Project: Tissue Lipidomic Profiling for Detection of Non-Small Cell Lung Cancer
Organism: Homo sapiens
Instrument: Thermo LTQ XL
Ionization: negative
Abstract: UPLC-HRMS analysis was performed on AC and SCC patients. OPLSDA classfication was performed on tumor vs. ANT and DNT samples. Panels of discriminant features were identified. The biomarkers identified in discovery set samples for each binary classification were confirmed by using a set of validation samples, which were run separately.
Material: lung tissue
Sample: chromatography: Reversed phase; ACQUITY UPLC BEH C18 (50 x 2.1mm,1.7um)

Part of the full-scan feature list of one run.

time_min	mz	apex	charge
8.78	188.009	5.9e4	-
8.78	136.998	5.1e4	-
8.81	278.093	3.0e5	-
8.81	760.516	1.1e5	-
8.81	265.073	9.0e4	-
8.81	788.449	5.7e4	-
8.81	309.174	4.7e4	-
8.81	165.030	4.5e4	-
8.83	231.931	3.4e5	-
8.83	187.941	2.0e5	-
8.83	318.737	1.9e5	-
8.83	664.417	1.7e5	1
8.83	788.470	1.5e5	1
8.83	265.056	1.5e5	-
8.83	215.837	9.6e4	-
8.83	326.081	6.6e4	-
8.83	197.138	6.3e4	-
8.83	307.067	5.9e4	-
8.83	666.060	4.8e4	-
8.83	125.023	4.6e4	-
8.85	111.007	4.7e5	-
8.85	880.607	1.2e5	1
8.85	1131.665	8.0e4	-
8.85	278.057	8.0e4	-
8.85	788.483	7.7e4	1
8.85	211.025	5.7e4	-
8.85	311.169	5.0e4	-
8.85	204.030	4.4e4	-
8.87	154.997	1.8e5	-
8.87	219.041	7.2e4	-
8.87	153.029	4.3e4	-
8.89	633.558	3.6e5	1
8.89	613.517	2.5e5	1
8.89	712.529	9.8e4	-
8.89	650.547	8.1e4	-
8.89	251.057	4.6e4	-
8.91	129.018	5.7e5	-
8.91	838.598	2.7e5	1
8.91	217.016	7.8e4	-
8.91	678.433	6.9e4	-
8.91	702.548	6.2e4	-
8.91	1116.662	6.0e4	-
8.93	759.519	1.4e5	-
8.93	325.095	8.5e4	-
8.93	701.545	7.7e4	-
8.93	322.083	7.1e4	-
8.93	223.026	5.4e4	-
8.95	792.581	5.6e5	1
8.95	586.498	1.6e5	1
8.95	957.630	1.3e5	1
8.95	1117.666	1.3e5	1
8.95	789.614	9.6e4	-
8.95	772.552	5.6e4	-
8.95	818.533	5.0e4	-
8.97	803.564	1.8e5	-
8.97	664.514	1.7e5	1
8.97	925.625	8.7e4	-
8.97	598.534	6.9e4	-
8.97	293.069	6.4e4	-
8.97	176.961	4.7e4	-
8.99	912.599	9.2e4	-
8.99	1085.660	8.3e4	-
8.99	956.625	6.8e4	-
8.99	635.565	5.2e4	-
9.01	820.599	9.4e4	-
9.04	323.079	1.9e5	-
9.04	924.622	1.5e5	-
9.04	841.647	8.5e4	1
9.04	856.534	6.1e4	-
9.04	841.579	5.8e4	-
9.04	200.082	4.7e4	-
9.04	145.086	4.7e4	-
9.04	115.002	4.6e4	-
9.04	274.074	4.5e4	-
9.06	132.019	3.9e5	-
9.06	1084.657	1.1e5	-
9.06	143.070	5.7e4	-
9.06	295.084	5.1e4	-
9.06	207.041	5.0e4	-
9.06	164.034	4.7e4	-
9.06	151.039	4.5e4	-
9.08	260.058	9.9e4	-
9.08	815.601	6.9e4	-
9.08	295.228	5.6e4	-
9.08	625.517	5.3e4	-
9.08	201.077	5.0e4	-
9.10	933.627	6.0e4	-
9.12	840.575	1.2e5	-
9.12	882.622	6.9e4	1
9.12	125.899	5.1e4	-
9.14	160.998	5.0e4	-
9.14	208.051	4.9e4	-
9.14	238.037	4.7e4	-
9.14	724.911	4.3e4	-
9.14	202.025	4.3e4	-
9.16	117.019	8.8e4	-
9.16	609.530	4.3e4	-
9.17	156.030	5.9e4	-
9.17	198.041	5.5e4	-
9.17	154.013	5.4e4	-
